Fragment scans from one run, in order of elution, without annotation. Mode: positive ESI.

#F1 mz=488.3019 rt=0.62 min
small peaks [<10%]: 74.0980
mid-size peaks [10-30%]: 437.1929, 488.2974
big peaks [>30%]: 473.2649

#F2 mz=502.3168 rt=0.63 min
small peaks [<10%]: 488.3005, 437.1942
mid-size peaks [10-30%]: 473.2663
big peaks [>30%]: 502.3171, 88.1132

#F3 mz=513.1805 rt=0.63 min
small peaks [<10%]: 471.1729, 488.2978, 453.1565
mid-size peaks [10-30%]: 513.1820, 473.2646
big peaks [>30%]: 502.3170

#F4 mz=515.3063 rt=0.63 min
small peaks [<10%]: 471.1694, 101.1087, 453.1628, 101.0712, 488.3017, 277.0767, 251.0545
mid-size peaks [10-30%]: 473.2650
big peaks [>30%]: 502.3148, 513.1791

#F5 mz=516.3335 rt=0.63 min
small peaks [<10%]: 471.1718, 453.1659, 488.3012, 119.0875, 277.0770, 101.1069, 251.0583, 60.0829
mid-size peaks [10-30%]: 473.2632
big peaks [>30%]: 502.3158, 102.1281, 516.3314, 513.1793

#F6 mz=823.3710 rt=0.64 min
small peaks [<10%]: 409.1609, 453.1656, 515.3149, 473.2656, 515.1895
mid-size peaks [10-30%]: 502.3157, 513.1758
big peaks [>30%]: 437.1928, 823.3760, 516.3300

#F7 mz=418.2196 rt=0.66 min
small peaks [<10%]: 283.1458, 133.0649, 137.0886, 297.1201, 282.1415, 122.0967, 281.1361, 118.0760
mid-size peaks [10-30%]: 121.0931, 135.0804, 136.0838
big peaks [>30%]: 119.0861, 120.0897, 418.2208

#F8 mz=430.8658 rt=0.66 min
small peaks [<10%]: 119.0867, 135.0812, 120.0903, 418.2692, 283.1388
mid-size peaks [10-30%]: 297.1357
big peaks [>30%]: 417.2185, 418.2215, 133.0651

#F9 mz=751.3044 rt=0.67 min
small peaks [<10%]: 337.1051, 418.2210, 453.1685
mid-size peaks [10-30%]: 417.2202, 751.3098
big peaks [>30%]: 437.1949

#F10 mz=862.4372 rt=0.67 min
small peaks [<10%]: 751.3107, 337.1052, 431.2087, 862.4405, 297.1328, 448.2354, 417.2173, 119.0865, 453.1714, 418.2231
mid-size peaks [10-30%]: 415.2138, 432.2371
big peaks [>30%]: 437.1948

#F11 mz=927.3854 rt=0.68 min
small peaks [<10%]: 432.2376, 431.2096, 862.4373, 453.1649, 297.1339, 448.2337, 751.3040, 471.1683
mid-size peaks [10-30%]: 437.1937, 867.3582, 415.2117
big peaks [>30%]: 513.1803, 927.3867

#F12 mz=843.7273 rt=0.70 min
mid-size peaks [10-30%]: 429.2898, 429.1737, 428.2892, 475.3109
big peaks [>30%]: 453.1744, 432.2455, 456.1650, 415.2083, 429.3060, 429.2509, 455.1639, 428.2548, 430.2184, 457.1633

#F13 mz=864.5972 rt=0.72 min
small peaks [<10%]: 437.1967
mid-size peaks [10-30%]: 433.2372, 450.2516, 417.2189, 449.2391, 453.1712, 434.2446, 297.1365, 119.0871, 431.2081
big peaks [>30%]: 415.2117, 843.5156, 432.2355, 416.2179

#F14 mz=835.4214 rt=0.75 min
small peaks [<10%]: 487.2830, 439.2307, 437.1996, 396.1085, 332.1365, 511.2780, 447.1714, 511.2351
mid-size peaks [10-30%]: 494.2154, 447.2056, 452.1662
big peaks [>30%]: 421.2198, 453.1684, 835.4211

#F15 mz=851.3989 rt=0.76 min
small peaks [<10%]: 415.2134, 438.3999, 438.8796, 435.8078, 438.0700, 438.7228, 438.2588
big peaks [>30%]: 437.1939, 851.3979

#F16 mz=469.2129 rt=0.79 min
small peaks [<10%]: 303.1208
mid-size peaks [10-30%]: 445.2480
big peaks [>30%]: 437.1957

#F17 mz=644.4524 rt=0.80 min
small peaks [<10%]: 580.3163, 437.1903, 559.3340
mid-size peaks [10-30%]: 644.4531
big peaks [>30%]: 230.2476, 473.2664

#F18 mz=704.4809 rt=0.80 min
small peaks [<10%]: 580.3201, 437.1946
mid-size peaks [10-30%]: 644.4506, 290.2696, 473.2661
big peaks [>30%]: 230.2480

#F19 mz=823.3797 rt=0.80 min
small peaks [<10%]: 290.2693, 644.4509, 473.2633
mid-size peaks [10-30%]: 409.1739, 230.2485
big peaks [>30%]: 437.1935, 823.3781

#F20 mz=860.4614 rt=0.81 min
small peaks [<10%]: 429.2281, 446.2499, 644.4550
mid-size peaks [10-30%]: 409.1755
big peaks [>30%]: 437.1949, 823.3820

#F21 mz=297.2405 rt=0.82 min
small peaks [<10%]: 297.2439, 212.2374, 147.0668, 279.2431, 145.1002, 206.0897
mid-size peaks [10-30%]: 151.0296, 281.2607
big peaks [>30%]: 230.2484, 133.0656, 281.1392, 135.0803, 150.0271, 149.0229

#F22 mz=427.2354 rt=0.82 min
small peaks [<10%]: 175.0147, 227.0463, 410.3228, 150.0275, 206.0902, 133.0671, 297.2070
mid-size peaks [10-30%]: 230.2493, 281.1409, 257.0556
big peaks [>30%]: 313.1209, 369.1837, 59.0627, 427.2389

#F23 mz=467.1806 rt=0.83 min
small peaks [<10%]: 175.0179, 427.1399, 427.3028, 369.2697, 394.0924, 410.3207, 227.0480
mid-size peaks [10-30%]: 230.2474, 281.1379, 257.0605
big peaks [>30%]: 313.1216, 467.1842, 427.2376, 369.1839

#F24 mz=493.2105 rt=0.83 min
small peaks [<10%]: 175.0148, 257.0588, 377.0916, 450.1531
mid-size peaks [10-30%]: 331.1281, 433.1613, 230.2474
big peaks [>30%]: 451.1628, 467.1854, 493.2151, 427.2366, 313.1205, 369.1814, 395.1032

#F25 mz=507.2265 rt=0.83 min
small peaks [<10%]: 175.0160, 450.1561, 281.1391
mid-size peaks [10-30%]: 313.1203, 433.1516, 387.1947, 369.1799, 377.0925
big peaks [>30%]: 451.1630, 493.2115, 467.1836, 395.1020, 331.1292, 427.2397

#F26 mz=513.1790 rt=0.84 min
small peaks [<10%]: 471.1695, 467.1835, 175.0155, 379.1097
mid-size peaks [10-30%]: 433.1552, 453.1590, 387.1948, 510.2440, 377.0902
big peaks [>30%]: 451.1667, 493.2142, 513.1813, 395.1027, 331.1317

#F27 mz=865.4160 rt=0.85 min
small peaks [<10%]: 409.1768, 395.1028, 524.2656, 433.1564, 529.2869, 513.1794, 331.1288, 493.2105
mid-size peaks [10-30%]: 865.4121, 437.1938, 453.1665, 529.2117
big peaks [>30%]: 451.2087, 473.1472

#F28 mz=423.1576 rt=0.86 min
small peaks [<10%]: 406.1694, 299.2581, 299.1694, 350.0952
mid-size peaks [10-30%]: 423.1624, 212.2375
big peaks [>30%]: 304.3004

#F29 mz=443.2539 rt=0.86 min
small peaks [<10%]: 147.1196, 423.2147, 406.1674, 350.0952, 299.2595, 135.0816, 423.2618, 219.1820
mid-size peaks [10-30%]: 59.0631, 443.2565, 212.2371, 119.0864
big peaks [>30%]: 304.3019, 423.1591

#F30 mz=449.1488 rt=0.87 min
small peaks [<10%]: 147.1186, 406.1617, 443.2021, 443.3364, 443.2964, 350.1002, 423.2655
mid-size peaks [10-30%]: 337.0230, 212.2412
big peaks [>30%]: 304.2986, 393.0878, 449.1514, 423.1597, 443.2523

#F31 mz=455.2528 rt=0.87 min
small peaks [<10%]: 387.1918, 377.0936, 423.1559, 443.2542, 433.1609, 337.0246
mid-size peaks [10-30%]: 395.1015, 393.0872, 331.1321, 449.1512, 304.3016
big peaks [>30%]: 455.2538, 451.1674, 59.0630

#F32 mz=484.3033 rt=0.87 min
small peaks [<10%]: 395.1025, 393.0829, 331.1316, 449.1595, 304.3002, 451.2059, 377.0951, 423.1592, 433.1582
mid-size peaks [10-30%]: 484.3084, 451.1651, 88.1134
big peaks [>30%]: 455.1690, 455.2547

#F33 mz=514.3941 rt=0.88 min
small peaks [<10%]: 133.0856, 371.2328, 395.1033, 119.0847, 454.1684, 100.1138, 331.1307, 467.3546
mid-size peaks [10-30%]: 497.3785
big peaks [>30%]: 455.1705, 455.2551, 514.3985, 484.3056, 451.1670

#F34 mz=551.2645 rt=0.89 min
small peaks [<10%]: 59.0631, 260.9926, 505.2282
mid-size peaks [10-30%]: 522.2405, 337.0258
big peaks [>30%]: 449.1503, 551.2645, 393.0869

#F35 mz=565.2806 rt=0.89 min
small peaks [<10%]: 59.0632, 522.2397, 337.0226, 505.2239
mid-size peaks [10-30%]: 509.2196, 393.0884
big peaks [>30%]: 565.2808, 551.2658, 449.1498

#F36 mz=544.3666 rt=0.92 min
small peaks [<10%]: 434.2575, 451.1650, 353.1895, 437.1979, 468.3929, 478.2430, 468.2996
mid-size peaks [10-30%]: 461.2243, 88.1135
big peaks [>30%]: 478.3233, 544.3632

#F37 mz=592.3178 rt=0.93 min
small peaks [<10%]: 544.1812, 434.2653, 471.1309, 399.1924, 451.1570, 527.1793, 544.3029, 512.4337
mid-size peaks [10-30%]: 461.2218, 88.1135
big peaks [>30%]: 544.3642, 478.3245, 592.3187

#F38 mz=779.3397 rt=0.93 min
small peaks [<10%]: 461.2218, 381.1172, 592.4026
mid-size peaks [10-30%]: 779.3434
big peaks [>30%]: 437.1956, 365.1371, 544.3660, 478.3219, 592.3153

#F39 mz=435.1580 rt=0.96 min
small peaks [<10%]: 119.0852, 418.2189, 385.1968, 385.2960, 385.3418, 235.1331, 120.0879, 367.1904, 229.0013, 321.1497
mid-size peaks [10-30%]: 251.1280, 301.1423, 133.0647
big peaks [>30%]: 435.1591

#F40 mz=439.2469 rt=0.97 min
small peaks [<10%]: 133.0641, 301.1389, 251.1274, 418.2194, 435.2427, 305.1762
mid-size peaks [10-30%]: 439.2482, 261.1134
big peaks [>30%]: 435.1566, 119.0856

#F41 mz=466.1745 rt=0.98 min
small peaks [<10%]: 133.0640, 315.1026, 439.3025, 406.1655, 418.2266, 449.2114
mid-size peaks [10-30%]: 337.0255, 466.1789
big peaks [>30%]: 439.1996, 449.1499, 435.1606, 393.0863, 439.2463, 261.1125

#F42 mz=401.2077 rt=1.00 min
small peaks [<10%]: 88.1127, 188.1156, 300.2916, 133.0649, 187.1116, 134.0692, 299.2618
mid-size peaks [10-30%]: 59.0628, 401.2076
big peaks [>30%]: 318.3011, 256.2632

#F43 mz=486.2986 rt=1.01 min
small peaks [<10%]: 401.2102, 469.2531, 407.2836, 256.2642, 173.1306, 351.0887
mid-size peaks [10-30%]: 486.2927, 318.3006, 88.1124
big peaks [>30%]: 407.1808

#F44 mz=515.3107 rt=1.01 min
small peaks [<10%]: 486.2982, 318.3011, 469.2622, 486.3879, 497.2980, 401.2084, 407.1372, 119.0861, 513.6835, 407.2835, 401.1291
mid-size peaks [10-30%]: 59.0627, 407.1829
big peaks [>30%]: 515.3132

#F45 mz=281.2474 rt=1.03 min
small peaks [<10%]: 281.2496, 57.0719, 135.0825, 121.0279, 206.0866, 205.0842, 141.1324
mid-size peaks [10-30%]: 263.1316, 133.0675, 207.0910, 263.2382
big peaks [>30%]: 151.0285, 150.0263, 149.0230

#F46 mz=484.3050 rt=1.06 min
small peaks [<10%]: 88.1140, 467.3586, 484.3031, 327.2032, 133.0854, 400.2528, 335.1275, 400.3806, 351.0990, 187.1107
mid-size peaks [10-30%]: 479.2389, 457.2889, 419.1863
big peaks [>30%]: 479.3255

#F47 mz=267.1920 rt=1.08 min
small peaks [<10%]: 57.0711
mid-size peaks [10-30%]: 155.0463, 211.1090
big peaks [>30%]: 149.0222, 98.9843

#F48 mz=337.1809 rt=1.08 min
small peaks [<10%]: 205.0854, 267.1714, 159.1208, 321.1355, 320.2271, 187.1115, 119.0815, 211.1084
mid-size peaks [10-30%]: 133.0631, 296.2565, 279.1624
big peaks [>30%]: 321.2414, 59.0628, 149.0228

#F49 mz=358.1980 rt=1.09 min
small peaks [<10%]: 337.1293, 337.2434, 159.1143, 187.1126, 59.0633, 256.9752, 355.2141
mid-size peaks [10-30%]: 337.2151, 149.0230, 296.2564, 279.1623, 341.0943, 133.0648
big peaks [>30%]: 321.2406

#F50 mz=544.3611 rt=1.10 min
small peaks [<10%]: 434.2627, 313.1172, 511.3816, 371.2260, 387.2698, 528.3030, 511.4019, 88.1133
mid-size peaks [10-30%]: 528.4104, 184.0728
big peaks [>30%]: 478.3230

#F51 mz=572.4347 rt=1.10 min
small peaks [<10%]: 478.3216, 550.3254, 544.3550, 544.3273, 555.4120, 528.4178, 415.2554
mid-size peaks [10-30%]: 572.4364
big peaks [>30%]: 568.3416, 184.0732

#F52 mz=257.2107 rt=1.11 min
small peaks [<10%]: 117.0689, 142.0748, 135.1181, 127.0840, 109.1025
mid-size peaks [10-30%]: 59.0590, 245.1378, 240.1296, 131.0832, 167.0375, 257.2128, 121.0273
big peaks [>30%]: 149.0225, 173.1267

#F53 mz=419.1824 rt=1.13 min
small peaks [<10%]: 399.3235, 301.1407, 265.1309, 199.1091, 209.1103, 366.2577, 285.1104
mid-size peaks [10-30%]: 299.1616, 199.0731, 263.1268, 207.1012
big peaks [>30%]: 419.1818, 397.1995, 399.2501

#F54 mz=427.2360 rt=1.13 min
small peaks [<10%]: 399.2101, 263.1268, 207.1026, 399.3422, 199.0737, 149.0250, 119.0847, 399.1825
mid-size peaks [10-30%]: 59.0631, 427.2388, 299.1635
big peaks [>30%]: 419.1841, 397.2021, 399.2510

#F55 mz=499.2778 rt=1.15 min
mid-size peaks [10-30%]: 471.3347, 471.2737, 423.3369, 59.0634, 399.2538, 427.2321, 281.1361
big peaks [>30%]: 415.2124, 419.1820, 488.3583, 499.2794, 488.3080, 440.3549, 397.2030

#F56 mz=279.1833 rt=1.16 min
small peaks [<10%]: 121.0288, 57.0723, 223.0959
mid-size peaks [10-30%]: 205.0860, 274.2748
big peaks [>30%]: 149.0233

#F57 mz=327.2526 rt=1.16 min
small peaks [<10%]: 151.0739, 311.1882, 327.2528, 297.2564, 293.2605, 297.2405, 191.0689, 219.0548
mid-size peaks [10-30%]: 150.0244, 279.2315, 133.0638, 159.1168, 279.1555
big peaks [>30%]: 149.0227

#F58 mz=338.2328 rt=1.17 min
small peaks [<10%]: 133.0636, 88.1149, 160.1151, 159.1005, 149.0253, 188.1122, 321.1892, 134.0686, 101.0621, 149.0560
mid-size peaks [10-30%]: 60.0836, 60.0661, 119.0872
big peaks [>30%]: 59.0628

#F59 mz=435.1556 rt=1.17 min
small peaks [<10%]: 135.0809, 263.1301, 398.3301, 136.0840, 133.0623, 200.1150, 381.2085, 149.0946, 119.0861
mid-size peaks [10-30%]: 264.1311, 208.1061, 207.1000
big peaks [>30%]: 398.2048, 435.1570

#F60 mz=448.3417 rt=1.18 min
small peaks [<10%]: 264.1297, 263.1277, 208.1067, 207.1014, 398.3250, 85.0280, 435.3102, 435.2462, 157.0975, 121.1003, 144.1024
mid-size peaks [10-30%]: 435.1585
big peaks [>30%]: 448.3417, 398.2059

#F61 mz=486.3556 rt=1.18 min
small peaks [<10%]: 88.1125, 486.3582, 264.1307
mid-size peaks [10-30%]: 398.2089, 435.1591
big peaks [>30%]: 448.3425

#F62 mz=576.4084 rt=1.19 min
small peaks [<10%]: 576.4073, 520.3420, 508.2802, 398.2056, 503.2353, 435.1618, 486.3578
mid-size peaks [10-30%]: 448.3409
big peaks [>30%]: 385.2750, 526.2972

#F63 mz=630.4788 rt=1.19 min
small peaks [<10%]: 520.3358, 459.2848, 133.0871, 398.2064, 613.4727, 559.3780, 435.1556, 486.3731, 280.1681
mid-size peaks [10-30%]: 448.3436, 576.4117
big peaks [>30%]: 385.2733, 526.2930, 630.4740

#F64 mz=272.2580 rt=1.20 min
small peaks [<10%]: 233.1149, 135.1191, 57.0706, 237.2229
mid-size peaks [10-30%]: 149.0246, 87.0457, 251.1824, 251.1983, 191.1748, 177.0570, 233.1935
big peaks [>30%]: 272.2565, 212.2389, 255.2365

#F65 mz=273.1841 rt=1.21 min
small peaks [<10%]: 149.0234, 240.1549, 129.0717, 215.1834, 203.1271, 191.1781, 213.2517, 227.1924, 251.2096
mid-size peaks [10-30%]: 255.1750, 255.2315, 251.1948
big peaks [>30%]: 273.1830, 212.2369

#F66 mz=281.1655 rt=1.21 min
small peaks [<10%]: 281.1692, 225.1277, 240.1490, 197.1317, 213.2405
mid-size peaks [10-30%]: 212.2363, 255.1723, 207.0951, 255.2324
big peaks [>30%]: 151.0280, 150.0257, 149.0229, 273.1796, 272.2586

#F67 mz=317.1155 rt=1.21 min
mid-size peaks [10-30%]: 212.2398, 281.1675, 255.2339, 251.1860, 300.2636, 207.0963, 281.2079
big peaks [>30%]: 151.0285, 150.0261, 273.1799, 149.0228, 317.1201, 272.2629, 255.1728

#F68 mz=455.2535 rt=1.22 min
small peaks [<10%]: 300.2655, 239.1490, 150.0254, 149.0227, 281.1596
mid-size peaks [10-30%]: 379.3069, 317.1146, 119.0863, 273.1797, 272.2553, 396.3383, 151.0264
big peaks [>30%]: 59.0628, 455.2519

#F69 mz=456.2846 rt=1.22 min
small peaks [<10%]: 317.1070
mid-size peaks [10-30%]: 239.1458, 317.1201, 119.0844, 396.2573, 396.3370, 273.1888, 317.2100, 281.1594, 272.2590
big peaks [>30%]: 456.2860, 59.0619, 379.3048, 156.1391

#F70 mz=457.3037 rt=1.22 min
small peaks [<10%]: 119.0847, 273.1753
mid-size peaks [10-30%]: 379.3050, 161.1341, 272.2614, 133.0991, 135.0843, 396.3364
big peaks [>30%]: 457.2994, 455.2514, 59.0628, 156.1385, 455.1726, 317.1113

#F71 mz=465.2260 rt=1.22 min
small peaks [<10%]: 317.1153, 455.1743, 448.1754, 456.1532, 337.2023, 396.3430
mid-size peaks [10-30%]: 156.1394, 379.3047, 161.1320
big peaks [>30%]: 465.2247, 457.2987, 456.2867, 455.2518, 405.1653

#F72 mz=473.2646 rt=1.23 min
small peaks [<10%]: 457.3021, 455.2555, 455.1674, 119.0838, 457.1534, 379.3050, 455.3695, 317.1122, 397.2124
mid-size peaks [10-30%]: 465.2254, 456.2786, 405.1693
big peaks [>30%]: 473.2652, 59.0631

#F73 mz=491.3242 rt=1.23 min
small peaks [<10%]: 456.2706, 184.0738, 473.3450, 405.1708, 457.3026, 455.2505
mid-size peaks [10-30%]: 465.2243
big peaks [>30%]: 473.2656, 491.3250

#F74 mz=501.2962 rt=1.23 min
small peaks [<10%]: 405.1673, 473.3470, 456.2561, 456.2893, 457.3075, 491.2448, 457.3498, 457.2450
mid-size peaks [10-30%]: 465.2227, 184.0728
big peaks [>30%]: 473.2642, 491.3213, 501.2975, 59.0626

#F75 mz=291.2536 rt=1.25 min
small peaks [<10%]: 173.1286, 249.1721, 143.0848, 123.0863, 145.0937, 159.1167, 151.0703, 205.9905, 167.0776, 155.0620, 247.1962
mid-size peaks [10-30%]: 151.0980
big peaks [>30%]: 133.0649, 249.1106

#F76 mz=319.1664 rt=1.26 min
mid-size peaks [10-30%]: 249.1132, 314.2510, 149.0247, 314.2716, 150.0252
big peaks [>30%]: 319.1640, 119.0832, 279.1770, 249.1622, 314.2075, 231.0999, 297.2449, 261.1607, 279.2303

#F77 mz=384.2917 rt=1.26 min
mid-size peaks [10-30%]: 384.2877, 279.1743, 279.2307, 249.1639, 133.0634, 367.2693, 249.1098, 302.1422, 367.2860, 319.2241, 59.0522
big peaks [>30%]: 319.1651, 88.1123, 314.2117

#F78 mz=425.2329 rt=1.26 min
small peaks [<10%]: 249.1113, 367.2906, 249.1582, 279.2359, 135.0797
mid-size peaks [10-30%]: 291.1589, 367.2652, 384.2927, 279.1756, 141.0904, 302.1444
big peaks [>30%]: 133.0643, 319.1659, 384.3387

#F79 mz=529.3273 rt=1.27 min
small peaks [<10%]: 367.2641, 291.1566, 417.1637, 361.0903
mid-size peaks [10-30%]: 59.0617, 432.1812, 243.0172, 319.1693, 384.3349, 425.2310, 425.3448
big peaks [>30%]: 449.3438, 449.1849, 529.3256

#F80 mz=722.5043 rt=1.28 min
small peaks [<10%]: 529.3279, 449.3475, 550.3269, 705.4850, 449.1899, 133.0858
mid-size peaks [10-30%]: 544.3436
big peaks [>30%]: 568.3387, 722.5034, 184.0732

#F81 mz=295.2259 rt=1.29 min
small peaks [<10%]: 204.1085, 212.2310, 258.2695, 277.2056, 241.1464, 162.0989, 277.2261, 241.2100, 133.1023, 161.0963, 149.1440
big peaks [>30%]: 258.2416, 230.2475, 240.2322

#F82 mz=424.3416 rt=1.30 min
small peaks [<10%]: 215.0821, 239.1490
mid-size peaks [10-30%]: 424.3440, 159.0195
big peaks [>30%]: 371.1984

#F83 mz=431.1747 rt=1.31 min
small peaks [<10%]: 424.3432, 223.0514, 319.0503, 279.1150, 335.1768, 243.0172, 271.2063, 147.1164, 215.1443, 241.0624, 297.1259
mid-size peaks [10-30%]: 375.1096, 371.1973
big peaks [>30%]: 431.1748

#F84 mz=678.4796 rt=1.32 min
small peaks [<10%]: 375.1140, 223.0521, 133.0863, 291.2296, 319.0486, 371.2007, 335.1784, 243.0186, 424.3429, 177.1109, 247.2052
mid-size peaks [10-30%]: 661.4554
big peaks [>30%]: 678.4785, 431.1749

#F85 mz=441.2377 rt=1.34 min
small peaks [<10%]: 335.2120, 395.3203, 119.0856, 335.2530, 133.0860, 428.3174, 363.2756, 430.3100, 133.0679
mid-size peaks [10-30%]: 59.0631, 335.1227, 413.2920, 240.2639
big peaks [>30%]: 332.3336

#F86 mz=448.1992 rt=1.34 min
small peaks [<10%]: 441.2298, 223.0514, 335.1245, 319.0502, 279.1158, 335.1818, 428.3485, 441.3273, 271.2078, 441.3666, 430.2573
mid-size peaks [10-30%]: 375.1105
big peaks [>30%]: 431.1753, 332.3300

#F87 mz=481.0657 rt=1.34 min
small peaks [<10%]: 319.0516, 279.1151, 441.2865, 271.2058, 191.1178, 441.3628, 335.1781, 241.0590
mid-size peaks [10-30%]: 332.3329, 448.3413, 375.1120, 481.0632, 223.0520
big peaks [>30%]: 431.1742

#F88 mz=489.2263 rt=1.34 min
small peaks [<10%]: 223.0532, 191.1164, 481.2839, 120.0872
mid-size peaks [10-30%]: 481.0683, 448.3445, 332.3332, 481.1985, 119.0858, 375.1145, 472.2872
big peaks [>30%]: 431.1765, 59.0631, 489.2295

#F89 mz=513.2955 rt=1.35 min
small peaks [<10%]: 223.0538, 441.2322, 489.2872
mid-size peaks [10-30%]: 481.0601, 448.3462, 513.2917, 332.3277, 375.1111, 472.2745, 59.0639, 489.3170, 481.2128
big peaks [>30%]: 431.1736, 489.2263

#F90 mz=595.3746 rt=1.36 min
small peaks [<10%]: 586.2311, 184.0785, 416.2111, 508.2804
mid-size peaks [10-30%]: 431.1793, 489.2338, 586.3599, 415.2508, 569.4325, 317.1161, 481.0634
big peaks [>30%]: 586.4552, 526.2934, 385.2697

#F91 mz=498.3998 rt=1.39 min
small peaks [<10%]: 133.0853, 481.3771, 341.0916, 455.1684, 281.2112, 177.1131, 481.3524
mid-size peaks [10-30%]: 301.1401, 327.1999, 309.2049
big peaks [>30%]: 358.3676, 184.0720, 496.3371, 498.4011

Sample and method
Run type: pooled QC
Data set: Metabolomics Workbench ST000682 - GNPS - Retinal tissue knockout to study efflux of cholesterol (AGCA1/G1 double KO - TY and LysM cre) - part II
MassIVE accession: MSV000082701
